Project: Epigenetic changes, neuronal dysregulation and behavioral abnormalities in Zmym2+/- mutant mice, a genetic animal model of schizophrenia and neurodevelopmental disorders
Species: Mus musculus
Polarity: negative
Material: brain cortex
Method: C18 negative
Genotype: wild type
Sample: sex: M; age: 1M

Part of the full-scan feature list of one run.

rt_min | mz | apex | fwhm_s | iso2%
9.87 | 118.918 | 1.9e6 | 11 | -
9.87 | 140.986 | 4.0e5 | 1 | -
9.87 | 89.024 | 8.9e5 | 2 | -
9.89 | 122.976 | 8.4e5 | 3 | -
9.90 | 140.986 | 4.4e5 | 2 | -
9.90 | 89.024 | 9.2e5 | 7 | -
9.92 | 343.212 | 1.5e6 | 3 | 2
9.95 | 140.986 | 4.2e5 | 3 | -
9.95 | 415.317 | 4.6e5 | 3 | -
9.99 | 140.986 | 4.2e5 | 3 | -
10.01 | 118.927 | 9.6e5 | 3 | -
10.01 | 122.976 | 9.3e5 | 5 | -
10.03 | 112.986 | 1.1e6 | 3 | -
10.03 | 89.024 | 8.9e5 | 2 | -
10.03 | 140.986 | 4.2e5 | 5 | -
10.04 | 121.999 | 4.1e5 | 10 | -
10.06 | 122.976 | 9.1e5 | 3 | -
10.07 | 241.181 | 3.6e5 | 4 | -
10.07 | 194.082 | 2.4e6 | 6 | -
10.07 | 118.927 | 8.9e5 | 3 | -
10.08 | 89.024 | 9.0e5 | 3 | -
10.09 | 118.927 | 9.0e5 | 4 | -
10.10 | 112.985 | 1.0e6 | 2 | -
10.10 | 89.024 | 8.6e5 | 1 | -
10.10 | 100.933 | 6.3e5 | 67 | -
10.12 | 271.191 | 2.1e6 | 3 | 2
10.12 | 89.024 | 8.6e5 | 2 | -
10.15 | 112.985 | 9.9e5 | 3 | -
10.15 | 140.986 | 4.2e5 | 3 | -
10.20 | 118.927 | 9.5e5 | 5 | -
10.21 | 512.298 | 6.7e5 | 3 | 7
10.21 | 140.986 | 4.6e5 | 6 | -
10.23 | 112.986 | 1.0e6 | 4 | -
10.23 | 89.024 | 9.1e5 | 4 | -
10.23 | 115.921 | 4.9e5 | 88 | -
10.23 | 255.196 | 3.4e5 | 3 | -
10.23 | 118.918 | 2.0e6 | 13 | -
10.23 | 118.927 | 9.4e5 | 6 | -
10.24 | 393.249 | 4.4e5 | 3 | -
10.24 | 116.924 | 3.4e5 | 5 | -
10.25 | 89.024 | 8.2e5 | 1 | -
10.29 | 266.103 | 1.2e6 | 4 | -
10.29 | 140.986 | 4.2e5 | 5 | -
10.31 | 112.986 | 1.1e6 | 1 | -
10.31 | 121.999 | 4.7e5 | 4 | -
10.31 | 116.925 | 3.3e5 | 5 | -
10.32 | 89.024 | 8.9e5 | 6 | -
10.32 | 112.986 | 9.7e5 | 2 | -
10.32 | 122.976 | 9.3e5 | 16 | -
10.34 | 116.925 | 3.3e5 | 8 | -
10.35 | 118.927 | 9.1e5 | 5 | -
10.35 | 121.999 | 4.4e5 | 3 | -
10.37 | 122.976 | 8.6e5 | 3 | -
10.38 | 112.985 | 1.1e6 | 3 | -
10.38 | 89.024 | 8.6e5 | 3 | -
10.39 | 538.314 | 4.3e5 | 3 | -
10.40 | 89.024 | 8.8e5 | 3 | -
10.41 | 116.924 | 3.6e5 | 9 | -
10.41 | 263.165 | 4.1e5 | 5 | -
10.43 | 114.934 | 2.2e6 | 194 | -
10.43 | 118.918 | 2.1e6 | 8 | -
10.43 | 112.985 | 1.2e6 | 4 | -
10.43 | 122.976 | 9.5e5 | 12 | -
10.43 | 201.906 | 5.0e5 | 112 | -
10.44 | 118.927 | 9.1e5 | 6 | -
10.44 | 89.024 | 8.4e5 | 2 | -
10.45 | 216.853 | 4.5e5 | 105 | -
10.46 | 121.999 | 5.2e5 | 6 | -
10.47 | 112.986 | 1.1e6 | 1 | -
10.47 | 118.927 | 9.5e5 | 4 | -
10.47 | 129.976 | 5.1e5 | 41 | -
10.47 | 116.924 | 3.5e5 | 5 | -
10.49 | 112.986 | 1.0e6 | 4 | -
10.51 | 89.024 | 8.2e5 | 3 | -
10.54 | 112.985 | 1.0e6 | 3 | -
10.54 | 151.015 | 6.1e5 | 113 | -
10.54 | 118.927 | 9.0e5 | 4 | -
10.55 | 89.024 | 8.8e5 | 5 | -
10.55 | 121.999 | 4.8e5 | 6 | -
10.56 | 450.262 | 7.3e5 | 3 | -
10.56 | 257.212 | 6.9e5 | 3 | -
10.57 | 279.196 | 2.2e6 | 3 | 2
10.58 | 485.144 | 7.4e5 | 3 | 7
10.58 | 140.986 | 3.8e5 | 5 | -
10.60 | 118.927 | 9.5e5 | 2 | -
10.60 | 122.976 | 8.9e5 | 4 | -
10.62 | 538.314 | 1.4e6 | 3 | 6
10.63 | 112.985 | 1.0e6 | 2 | -
10.65 | 118.927 | 9.8e5 | 3 | -
10.65 | 89.024 | 8.4e5 | 4 | -
10.68 | 118.918 | 2.1e6 | 16 | -
10.68 | 122.976 | 8.8e5 | 3 | -
10.68 | 118.927 | 8.9e5 | 2 | -
10.70 | 315.253 | 1.0e6 | 3 | -
10.71 | 118.927 | 9.0e5 | 1 | -
10.71 | 140.986 | 3.6e5 | 2 | -
10.73 | 118.927 | 9.0e5 | 2 | -
10.73 | 121.999 | 5.7e5 | 11 | -
10.74 | 112.985 | 1.0e6 | 5 | -
10.74 | 118.927 | 8.8e5 | 2 | -
10.74 | 100.933 | 6.2e5 | 138 | -
10.75 | 140.986 | 3.8e5 | 4 | -
10.81 | 118.927 | 9.0e5 | 3 | -
10.81 | 140.986 | 3.7e5 | 4 | -
10.81 | 285.207 | 1.8e6 | 3 | -
10.81 | 89.024 | 8.5e5 | 7 | -
10.81 | 116.924 | 3.3e5 | 11 | -
10.83 | 255.196 | 3.5e5 | 3 | -
10.84 | 112.986 | 1.0e6 | 4 | -
10.84 | 122.976 | 9.3e5 | 12 | -
10.86 | 118.918 | 2.1e6 | 8 | -
10.87 | 112.985 | 8.9e5 | 1 | -
10.87 | 89.024 | 8.5e5 | 4 | -
10.87 | 592.264 | 7.8e5 | 3 | 8
10.87 | 564.329 | 5.4e5 | 3 | 8
10.87 | 171.139 | 4.3e5 | 3 | -
10.87 | 609.254 | 3.6e5 | 3 | -
10.87 | 116.925 | 3.5e5 | 10 | -
10.87 | 624.202 | 7.9e5 | 3 | 12
10.88 | 600.202 | 3.8e5 | 3 | 14
10.89 | 277.180 | 2.1e6 | 3 | 2
10.89 | 315.253 | 5.5e5 | 3 | -
10.89 | 99.926 | 3.5e5 | 50 | -
10.89 | 568.265 | 3.8e5 | 3 | -
10.90 | 112.985 | 8.8e5 | 2 | -
10.93 | 612.329 | 2.8e6 | 3 | 8
10.93 | 89.024 | 8.2e5 | 4 | -
10.93 | 660.260 | 3.9e5 | 3 | 10
10.93 | 140.986 | 3.5e5 | 3 | -
10.94 | 605.319 | 5.1e5 | 3 | -
10.94 | 279.160 | 4.1e5 | 3 | -
10.95 | 118.927 | 9.2e5 | 5 | -
10.95 | 118.918 | 2.1e6 | 10 | -
10.98 | 315.254 | 1.1e6 | 3 | -
10.98 | 318.011 | 4.6e5 | 6 | -
10.98 | 112.986 | 9.5e5 | 5 | -
11.00 | 89.024 | 7.9e5 | 9 | -
11.03 | 122.976 | 9.1e5 | 4 | -
11.04 | 118.927 | 8.8e5 | 5 | -
11.05 | 476.277 | 1.0e6 | 3 | -
11.05 | 664.194 | 5.0e5 | 3 | -
11.05 | 660.252 | 3.8e5 | 3 | -
11.05 | 624.202 | 2.9e6 | 3 | 13
11.05 | 592.264 | 2.9e6 | 3 | 6
11.05 | 622.244 | 1.0e6 | 3 | 7
11.05 | 609.254 | 9.6e5 | 3 | 7
11.05 | 644.226 | 4.0e5 | 3 | -
11.08 | 600.202 | 1.4e6 | 3 | 10
11.08 | 122.976 | 9.9e5 | 2 | -
11.08 | 598.244 | 4.5e5 | 3 | -
11.08 | 636.254 | 3.3e5 | 4 | -
11.08 | 568.264 | 1.3e6 | 3 | 6
11.08 | 585.255 | 4.3e5 | 3 | -
11.09 | 564.329 | 2.2e6 | 3 | 7
11.09 | 602.300 | 3.7e5 | 3 | 40
11.09 | 664.291 | 3.3e5 | 3 | -
11.10 | 629.319 | 1.0e6 | 3 | -
11.10 | 684.260 | 7.7e5 | 3 | 12
11.10 | 626.345 | 3.8e5 | 3 | -
11.10 | 680.317 | 4.9e5 | 3 | -
11.13 | 578.300 | 4.4e5 | 3 | 29
11.13 | 140.986 | 3.8e5 | 9 | -
11.13 | 118.918 | 2.5e6 | 3 | -
11.13 | 605.319 | 1.1e6 | 3 | 8
11.13 | 122.976 | 1.1e6 | 3 | -
11.13 | 118.927 | 9.1e5 | 1 | -
11.13 | 656.317 | 6.2e5 | 3 | 9
11.13 | 121.999 | 5.8e5 | 14 | -
11.13 | 602.345 | 4.4e5 | 3 | -
11.13 | 528.308 | 4.1e5 | 3 | -
11.13 | 640.291 | 3.7e5 | 3 | -
11.14 | 112.985 | 9.6e5 | 2 | -
11.14 | 660.259 | 8.7e5 | 3 | 12
11.14 | 116.925 | 3.3e5 | 13 | -
11.14 | 118.927 | 9.1e5 | 5 | -
11.15 | 428.873 | 2.8e6 | 3 | 90
11.15 | 474.878 | 2.6e6 | 3 | 83
11.15 | 122.976 | 1.0e6 | 4 | -
11.15 | 432.867 | 1.0e6 | 3 | 24
11.15 | 491.868 | 5.4e5 | 3 | 82
11.15 | 464.849 | 4.9e5 | 3 | 99
11.15 | 282.928 | 4.0e5 | 3 | -
11.15 | 280.930 | 3.7e5 | 3 | -
11.15 | 318.904 | 1.8e6 | 3 | 47
11.15 | 426.876 | 1.5e6 | 3 | -
11.15 | 316.907 | 1.5e6 | 3 | 2
11.15 | 472.881 | 1.3e6 | 3 | -
11.15 | 478.872 | 8.9e5 | 3 | 25
11.17 | 118.918 | 2.6e6 | 5 | -
11.17 | 140.986 | 3.4e5 | 8 | -
11.17 | 89.024 | 8.8e5 | 13 | -
11.17 | 129.976 | 5.1e5 | 13 | -
11.20 | 271.227 | 6.2e5 | 3 | -
11.21 | 291.160 | 1.5e6 | 3 | -
11.21 | 371.243 | 6.2e5 | 3 | -
11.23 | 118.927 | 9.3e5 | 2 | -
11.25 | 277.144 | 5.9e5 | 3 | -
11.26 | 122.976 | 8.8e5 | 4 | -
11.26 | 118.927 | 8.4e5 | 3 | -
11.29 | 122.976 | 9.3e5 | 2 | -
11.30 | 557.319 | 2.4e6 | 3 | 6
11.30 | 612.259 | 1.8e6 | 3 | 10
11.30 | 608.316 | 1.2e6 | 3 | 7
11.30 | 554.345 | 9.0e5 | 3 | 6
11.30 | 480.308 | 8.9e5 | 3 | 6
11.30 | 592.291 | 8.3e5 | 3 | 7
11.30 | 140.986 | 3.3e5 | 8 | -
11.30 | 530.301 | 1.0e6 | 3 | 28
11.30 | 121.999 | 6.2e5 | 3 | -
11.31 | 271.227 | 1.2e6 | 4 | -
11.34 | 313.181 | 5.2e5 | 3 | -
11.35 | 89.024 | 7.4e5 | 2 | -
11.35 | 118.927 | 8.5e5 | 4 | -
11.36 | 122.976 | 8.6e5 | 7 | -
11.36 | 271.992 | 1.8e6 | 4 | 100
11.37 | 112.985 | 8.9e5 | 1 | -
11.38 | 121.999 | 5.7e5 | 4 | -
11.38 | 89.024 | 6.8e5 | 1 | -
11.39 | 526.293 | 5.2e5 | 3 | -
11.40 | 112.986 | 9.1e5 | 3 | -
11.40 | 227.007 | 8.8e5 | 3 | 94
11.42 | 118.918 | 2.0e6 | 12 | -
11.42 | 134.894 | 3.5e5 | 6 | -
11.42 | 121.999 | 6.1e5 | 5 | -
11.44 | 118.927 | 7.9e5 | 6 | -
11.45 | 118.918 | 2.1e6 | 4 | -
11.47 | 118.927 | 8.2e5 | 1 | -
11.49 | 118.927 | 8.0e5 | 5 | -
11.50 | 552.202 | 1.3e6 | 3 | 9
11.50 | 112.985 | 8.8e5 | 4 | -
11.50 | 299.222 | 5.0e5 | 3 | -
11.50 | 537.255 | 5.1e5 | 3 | -
11.50 | 550.244 | 3.3e5 | 3 | -
11.51 | 520.264 | 1.2e6 | 3 | -
11.52 | 118.918 | 1.8e6 | 3 | -
11.55 | 140.986 | 3.6e5 | 2 | -
11.56 | 592.290 | 3.0e6 | 3 | 4
11.56 | 584.319 | 1.1e6 | 3 | -
11.56 | 122.976 | 1.0e6 | 10 | -
11.56 | 625.307 | 8.3e5 | 4 | -
11.56 | 89.024 | 7.9e5 | 16 | -
11.56 | 502.292 | 7.0e5 | 3 | -
11.56 | 676.304 | 6.7e5 | 4 | -
11.56 | 622.332 | 6.0e5 | 3 | -
11.56 | 680.247 | 5.6e5 | 4 | 18
11.56 | 586.335 | 4.0e5 | 3 | -
11.56 | 610.265 | 3.9e5 | 3 | -
11.56 | 598.287 | 3.7e5 | 3 | 30
11.57 | 239.067 | 1.8e6 | 3 | -
11.58 | 269.212 | 8.2e5 | 3 | -
11.59 | 112.985 | 7.2e5 | 1 | -
11.59 | 118.927 | 7.4e5 | 3 | -
11.61 | 112.985 | 8.3e5 | 2 | -
11.61 | 590.345 | 6.6e5 | 3 | 8
11.62 | 271.227 | 3.7e5 | 4 | -
11.65 | 112.985 | 8.5e5 | 1 | -
11.65 | 118.927 | 8.1e5 | 6 | -
11.67 | 118.918 | 1.9e6 | 9 | -
11.68 | 112.985 | 9.7e5 | 3 | -
11.68 | 243.899 | 4.0e5 | 18 | -
11.69 | 295.227 | 7.4e5 | 3 | -
11.70 | 89.024 | 7.6e5 | 8 | -
11.71 | 583.335 | 1.0e6 | 3 | 5
11.71 | 122.976 | 9.1e5 | 1 | -
11.71 | 638.275 | 7.8e5 | 3 | 12
11.71 | 634.332 | 4.9e5 | 3 | -
11.71 | 580.360 | 3.8e5 | 3 | -
11.71 | 556.316 | 3.7e5 | 3 | -
11.73 | 112.985 | 8.7e5 | 2 | -
11.73 | 271.227 | 3.9e5 | 4 | -
11.74 | 526.293 | 9.6e5 | 3 | 4
11.74 | 221.154 | 5.2e5 | 3 | -
11.74 | 122.976 | 8.2e5 | 2 | -
11.76 | 118.918 | 2.0e6 | 10 | -
11.76 | 343.227 | 3.9e5 | 3 | -
11.77 | 112.986 | 1.0e6 | 4 | -
11.77 | 269.212 | 9.7e5 | 9 | -
11.77 | 122.976 | 9.6e5 | 2 | -
11.77 | 118.927 | 8.8e5 | 5 | -
11.79 | 89.024 | 7.0e5 | 2 | -
11.80 | 447.135 | 3.9e5 | 6 | 16
11.80 | 401.130 | 3.7e5 | 6 | -
11.80 | 122.976 | 7.6e5 | 1 | -
11.82 | 241.181 | 3.6e5 | 3 | -
11.84 | 233.154 | 2.3e6 | 3 | -
11.84 | 243.196 | 5.5e5 | 3 | -
11.85 | 89.024 | 6.9e5 | 2 | -
11.86 | 118.927 | 7.9e5 | 4 | -
11.86 | 122.976 | 9.0e5 | 4 | -
11.86 | 438.298 | 6.5e5 | 3 | -
11.86 | 201.906 | 3.7e5 | 81 | -
11.87 | 271.227 | 5.3e5 | 3 | -
11.89 | 319.227 | 1.4e6 | 3 | -
11.90 | 528.308 | 1.5e6 | 3 | 5
11.90 | 546.280 | 9.6e5 | 3 | 6
11.90 | 578.218 | 9.6e5 | 3 | 10
11.90 | 563.270 | 3.5e5 | 3 | -
11.91 | 118.918 | 1.8e6 | 3 | -
11.91 | 106.041 | 8.8e5 | 2 | -
11.91 | 536.207 | 5.9e5 | 3 | 11
11.91 | 504.270 | 5.3e5 | 3 | -
11.92 | 114.934 | 1.8e6 | 3 | -
11.94 | 112.985 | 8.7e5 | 8 | -
11.94 | 118.927 | 7.2e5 | 3 | -
11.94 | 638.275 | 2.2e6 | 3 | 11
11.94 | 634.332 | 1.5e6 | 3 | 6
11.94 | 580.360 | 1.2e6 | 3 | 7
11.94 | 556.316 | 1.2e6 | 3 | 31
11.94 | 122.976 | 1.1e6 | 8 | -
11.94 | 506.324 | 1.0e6 | 3 | 5
11.94 | 618.307 | 8.6e5 | 3 | -
11.94 | 121.999 | 7.5e5 | 29 | -
11.94 | 89.024 | 7.4e5 | 11 | -
11.94 | 651.323 | 3.6e5 | 3 | -
11.96 | 118.927 | 7.1e5 | 2 | -
11.97 | 112.986 | 8.3e5 | 2 | -
11.98 | 118.927 | 7.5e5 | 1 | -
12.01 | 118.927 | 7.5e5 | 3 | -
12.02 | 319.227 | 1.4e6 | 3 | 3
12.02 | 269.212 | 5.9e5 | 4 | -
12.06 | 118.918 | 1.8e6 | 13 | -
12.06 | 112.986 | 9.3e5 | 3 | -
12.06 | 122.976 | 9.1e5 | 4 | -
12.06 | 118.927 | 7.5e5 | 2 | -
12.06 | 89.024 | 7.3e5 | 4 | -
12.07 | 106.041 | 5.4e5 | 2 | -
12.07 | 122.976 | 8.5e5 | 3 | -
12.07 | 271.227 | 5.1e5 | 3 | -
12.08 | 112.986 | 8.8e5 | 1 | -
12.10 | 122.976 | 8.1e5 | 1 | -
12.13 | 106.041 | 8.3e5 | 1 | -
12.13 | 112.985 | 8.7e5 | 1 | -
12.13 | 118.927 | 7.9e5 | 5 | -
12.13 | 297.243 | 4.2e5 | 8 | -
12.14 | 616.361 | 6.0e5 | 3 | 9
12.15 | 269.212 | 7.0e5 | 4 | -
12.16 | 118.927 | 7.4e5 | 1 | -
12.16 | 319.227 | 7.3e5 | 3 | -
12.16 | 89.024 | 7.0e5 | 5 | -
12.17 | 112.985 | 8.9e5 | 2 | -
12.18 | 118.918 | 1.7e6 | 4 | -
12.18 | 129.976 | 4.6e5 | 134 | -
12.19 | 112.986 | 9.5e5 | 3 | -
12.20 | 466.293 | 3.5e5 | 3 | -
12.22 | 122.976 | 8.4e5 | 5 | -
12.24 | 118.927 | 7.9e5 | 5 | -
12.24 | 106.005 | 4.7e5 | 124 | -
12.27 | 277.144 | 9.0e5 | 3 | -
12.27 | 554.345 | 6.9e5 | 3 | -
12.27 | 112.985 | 9.4e5 | 3 | -
12.27 | 121.999 | 8.2e5 | 20 | -
12.27 | 106.005 | 4.7e5 | 2 | -
12.27 | 89.024 | 6.9e5 | 6 | -
12.29 | 106.041 | 5.1e5 | 1 | -
12.30 | 112.985 | 9.4e5 | 6 | -
12.30 | 122.976 | 8.7e5 | 2 | -
12.30 | 118.927 | 7.9e5 | 6 | -
12.32 | 269.212 | 6.5e5 | 4 | -
12.32 | 592.360 | 3.9e5 | 3 | 7
12.33 | 319.227 | 3.7e5 | 3 | -
12.34 | 271.227 | 5.3e5 | 3 | -
12.36 | 122.976 | 8.8e5 | 3 | -
12.36 | 118.927 | 7.2e5 | 2 | -
12.36 | 447.133 | 4.3e5 | 10 | -
12.38 | 118.927 | 7.6e5 | 5 | -
12.39 | 297.243 | 4.1e5 | 6 | -
12.40 | 118.918 | 1.6e6 | 2 | -
12.40 | 106.005 | 4.6e5 | 12 | -
12.41 | 112.985 | 9.8e5 | 11 | -
12.41 | 122.976 | 9.2e5 | 4 | -
12.43 | 89.024 | 6.9e5 | 7 | -
12.46 | 106.041 | 7.1e5 | 1 | -
12.50 | 118.927 | 7.4e5 | 3 | -
12.50 | 106.005 | 4.8e5 | 3 | -
12.52 | 106.041 | 3.7e5 | 1 | -
12.53 | 89.024 | 6.4e5 | 4 | -
12.54 | 106.041 | 3.8e5 | 1 | -
12.56 | 199.170 | 8.9e5 | 3 | -
12.56 | 269.212 | 7.3e5 | 3 | -
12.56 | 106.041 | 4.2e5 | 1 | -
12.57 | 834.528 | 5.8e5 | 182 | -
12.57 | 106.005 | 5.2e5 | 3 | -
12.57 | 826.559 | 1.0e6 | 111 | -
12.57 | 112.985 | 9.0e5 | 3 | -
12.57 | 122.976 | 8.8e5 | 4 | -
12.57 | 778.559 | 7.6e5 | 126 | -
12.57 | 830.591 | 3.4e5 | 97 | -
12.58 | 118.927 | 7.3e5 | 3 | -
12.60 | 118.918 | 1.4e6 | 5 | -
12.60 | 89.024 | 6.7e5 | 5 | -
12.62 | 112.985 | 8.6e5 | 2 | -
12.62 | 106.041 | 5.2e5 | 1 | -
12.62 | 205.159 | 4.5e5 | 3 | -
12.65 | 112.985 | 8.4e5 | 2 | -
12.65 | 118.927 | 7.2e5 | 5 | -
12.65 | 149.009 | 3.7e5 | 3 | -
12.65 | 165.040 | 7.0e5 | 3 | -
12.66 | 122.976 | 9.4e5 | 7 | -
12.67 | 89.024 | 7.0e5 | 3 | -
12.69 | 106.005 | 4.8e5 | 3 | -
